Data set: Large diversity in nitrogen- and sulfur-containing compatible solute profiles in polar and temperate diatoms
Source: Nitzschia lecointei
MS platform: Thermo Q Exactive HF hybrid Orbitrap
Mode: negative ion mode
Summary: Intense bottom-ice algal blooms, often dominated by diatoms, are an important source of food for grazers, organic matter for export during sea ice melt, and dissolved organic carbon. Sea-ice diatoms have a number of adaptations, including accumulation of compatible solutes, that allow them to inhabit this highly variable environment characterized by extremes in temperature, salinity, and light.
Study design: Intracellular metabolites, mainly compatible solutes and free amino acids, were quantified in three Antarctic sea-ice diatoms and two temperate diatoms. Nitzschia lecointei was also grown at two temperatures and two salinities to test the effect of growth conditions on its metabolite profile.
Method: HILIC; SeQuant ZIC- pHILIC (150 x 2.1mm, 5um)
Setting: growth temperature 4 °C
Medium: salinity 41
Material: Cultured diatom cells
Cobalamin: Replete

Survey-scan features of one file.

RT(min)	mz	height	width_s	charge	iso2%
11.22	202.073	1.8e5	8	-	-
11.22	216.089	1.8e5	4	-	-
11.22	170.045	1.3e5	8	-	-
11.22	100.039	1.3e5	16	-	-
11.22	210.078	1.3e5	6	-	-
11.22	84.044	9.4e4	6	-	-
11.23	215.067	2.1e5	10	-	-
11.23	96.008	2.0e5	15	-	-
11.23	146.024	9.7e4	12	-	-
11.25	359.184	2.5e5	15	-	-
11.25	73.028	1.4e5	15	-	-
11.25	157.012	1.1e5	5	-	-
11.25	115.003	7.7e4	6	-	-
11.27	61.011	1.5e5	8	-	-
11.28	87.044	1.1e5	5	-	-
11.30	143.107	1.4e5	29	-	-
11.30	191.019	9.6e4	6	-	-
11.31	61.027	2.9e5	9	-	-
11.31	283.637	1.0e5	23	-	-
11.31	283.630	9.0e4	9	-	-
11.34	132.983	1.5e5	15	-	-
11.34	173.957	8.2e4	6	-	-
11.36	61.005	2.2e5	11	-	-
11.37	146.071	1.3e5	11	-	-
11.39	61.017	5.2e5	10	-	-
11.39	60.957	2.7e5	12	-	-
11.39	214.080	2.6e5	80	-	-
11.39	210.008	2.0e5	16	-	-
11.40	140.965	1.2e5	12	-	-
11.42	107.024	1.5e5	14	-	-
11.42	78.918	1.3e5	15	-	-
11.42	88.003	8.9e4	5	-	-
11.45	164.071	4.1e5	15	-	-
11.46	116.933	1.2e5	9	-	-
11.48	227.432	2.2e5	35	-	-
11.48	344.006	1.7e5	10	-	-
11.49	346.056	5.6e5	20	-	-
11.49	61.115	4.8e5	14	-	-
11.49	60.869	4.7e5	8	-	-
11.49	192.988	1.8e5	16	-	-
11.49	84.008	1.6e5	79	-	-
11.51	215.074	3.0e5	19	-	-
11.51	61.998	2.0e5	6	-	-
11.52	226.048	5.1e5	13	-	-
11.52	181.027	3.3e5	12	-	-
11.52	241.072	2.1e5	11	-	-
11.52	61.010	1.7e5	13	-	-
11.52	173.010	1.4e5	14	-	-
11.54	152.995	3.9e5	12	-	-
11.54	198.078	1.7e5	13	-	-
11.54	237.002	1.7e5	13	-	-
11.54	428.110	1.6e5	9	-	-
11.55	61.005	2.2e5	9	-	-
11.55	164.035	1.1e5	13	-	-
11.57	125.000	1.7e5	9	-	-
11.58	87.044	2.1e5	16	-	-
11.58	85.028	1.7e5	38	-	-
11.58	318.108	1.4e5	4	-	-
11.60	171.067	5.5e5	4	-	-
11.60	130.040	5.2e5	7	-	-
11.60	157.051	5.1e5	4	-	-
11.60	163.062	4.2e5	4	-	-
11.60	121.040	1.9e5	11	-	-
11.60	320.101	1.6e5	11	-	-
11.60	173.046	1.0e5	8	-	-
11.61	61.003	4.3e5	31	-	-
11.61	60.957	2.9e5	31	-	-
11.61	202.003	1.7e5	12	-	-
11.61	78.918	1.1e5	5	-	-
11.63	319.051	3.8e5	14	-	-
11.63	343.210	1.7e5	8	-	-
11.64	131.034	6.1e5	11	-	-
11.64	186.025	5.0e5	15	-	-
11.64	315.082	3.7e5	9	-	-
11.64	161.045	3.5e5	24	-	-
11.64	163.039	2.6e5	10	-	-
11.64	191.019	1.4e5	20	-	-
11.64	147.042	1.3e5	12	-	-
11.66	168.027	5.0e5	17	-	-
11.66	488.163	4.5e5	15	-	-
11.66	129.038	3.1e5	14	-	-
11.66	315.069	2.4e5	8	-	-
11.66	60.974	1.7e5	10	-	-
11.67	143.107	1.5e5	23	-	-
11.67	181.050	7.5e4	8	-	-
11.69	313.053	4.5e5	13	-	-
11.69	156.022	2.7e5	8	-	-
11.70	283.637	8.9e4	17	-	-
11.72	68.013	4.6e5	6	-	-
11.72	92.024	4.3e5	4	-	-
11.72	148.051	3.1e5	4	-	-
11.72	133.051	2.4e5	7	-	-
11.72	108.019	1.9e5	5	-	-
11.72	138.066	1.9e5	18	-	-
11.72	110.035	1.6e5	18	-	-
11.72	147.067	1.5e5	8	-	-
11.73	61.027	3.2e5	17	-	-
11.73	489.166	1.5e5	9	-	-
11.73	87.019	8.5e4	5	-	-
11.75	330.034	1.5e5	14	-	-
11.75	125.035	1.3e5	14	-	-
11.76	80.916	3.5e5	5	-	-
11.76	154.947	2.4e5	10	-	-
11.76	78.918	2.0e5	10	-	-
11.76	164.035	1.1e5	9	-	-
11.78	172.957	3.8e5	8	-	-
11.78	662.103	1.5e5	15	-	-
11.78	91.021	1.3e5	16	-	-
11.78	146.071	1.0e5	6	-	-
11.81	404.105	1.6e5	24	-	-
11.82	61.115	4.0e5	8	-	-
11.82	341.109	1.7e5	24	-	-
11.82	301.066	1.1e5	5	-	-
11.84	154.011	2.8e5	8	-	-
11.84	474.147	2.2e5	8	-	-
11.84	61.007	1.8e5	10	-	-
11.84	287.050	1.2e5	4	-	-
11.89	143.107	1.4e5	9	-	-
11.90	60.973	1.7e5	4	-	-
11.92	61.027	3.3e5	5	-	-
11.92	166.014	1.5e5	15	-	-
11.92	100.039	1.3e5	32	-	-
11.93	105.045	4.1e5	8	-	-
11.93	86.024	2.9e5	7	-	-
11.93	259.094	1.5e5	9	-	-
11.93	170.009	1.1e5	7	-	-
11.95	68.013	6.2e5	9	-	-
11.95	92.024	5.0e5	7	-	-
11.95	61.115	4.6e5	13	-	-
11.95	148.051	3.5e5	7	-	-
11.95	157.051	3.0e5	17	-	-
11.95	125.035	2.3e5	8	-	-
11.95	114.055	1.5e5	21	-	-
11.95	108.039	1.3e5	11	-	-
11.95	133.013	1.1e5	10	-	-
11.96	90.009	4.3e5	7	-	-
11.96	99.008	2.0e5	14	-	-
11.96	160.051	1.8e5	9	-	-
11.96	173.046	1.7e5	14	-	-
11.96	80.916	1.2e5	5	-	-
11.96	88.003	9.7e4	7	-	-
11.98	77.053	5.5e5	11	-	-
11.98	61.002	4.1e5	7	-	-
11.99	73.028	4.7e5	11	-	-
11.99	487.131	2.9e5	10	-	-
11.99	184.994	1.5e5	11	-	-
11.99	89.023	1.3e5	14	-	-
11.99	115.075	1.2e5	6	-	-
11.99	87.044	1.1e5	21	-	-
12.01	113.023	2.2e5	37	-	-
12.01	120.037	1.3e5	10	-	-
12.03	110.043	1.2e5	10	-	-
12.04	166.996	2.0e5	10	-	-
12.06	181.014	1.8e5	13	-	-
12.06	111.019	1.4e5	6	-	-
12.07	61.010	1.4e5	8	-	-
12.09	87.019	1.2e5	13	-	-
12.11	336.168	4.8e5	14	-	-
12.11	66.009	4.2e5	18	-	-
12.11	65.997	2.2e5	10	-	-
12.12	131.082	2.6e5	12	-	-
12.12	174.088	2.0e5	8	-	-
12.12	440.110	1.3e5	9	-	-
12.14	61.115	3.8e5	7	-	-
12.14	194.035	1.7e5	12	-	-
12.15	173.082	2.2e5	5	-	-
12.15	171.006	1.3e5	9	-	-
12.17	389.079	2.7e5	16	-	-
12.19	61.027	2.7e5	17	-	-
12.20	175.061	6.5e5	13	-	-
12.20	337.906	3.4e5	13	-	-
12.20	233.052	2.5e5	16	-	-
12.22	123.901	1.5e5	11	-	-
12.23	80.011	9.5e4	6	-	-
12.25	133.040	1.3e5	12	-	-
12.27	229.048	2.2e5	14	-	-
12.27	256.068	2.0e5	13	-	-
12.28	60.957	2.4e5	7	-	-
12.28	166.022	1.7e5	17	-	-
12.28	88.003	1.2e5	5	-	-
12.28	101.060	1.1e5	10	-	-
12.30	172.976	1.0e5	7	-	-
12.31	133.059	1.4e5	15	-	-
12.31	115.075	1.4e5	37	-	-
12.31	137.940	9.3e4	11	-	-
12.33	121.028	5.1e5	14	-	-
12.33	61.115	4.8e5	9	-	-
12.33	93.033	2.7e5	69	-	-
12.33	60.979	2.6e5	23	-	-
12.33	80.916	1.5e5	14	-	-
12.35	116.927	4.9e5	27	-	-
12.35	323.029	3.4e5	16	-	-
12.35	61.005	2.9e5	22	-	-
12.35	78.958	1.8e5	18	-	-
12.36	243.018	2.1e5	30	-	-
12.36	134.071	1.5e5	18	-	-
12.36	143.107	1.2e5	24	-	-
12.36	116.933	9.5e4	9	-	-
12.36	246.930	9.3e4	7	-	-
12.38	61.004	2.7e5	17	-	-
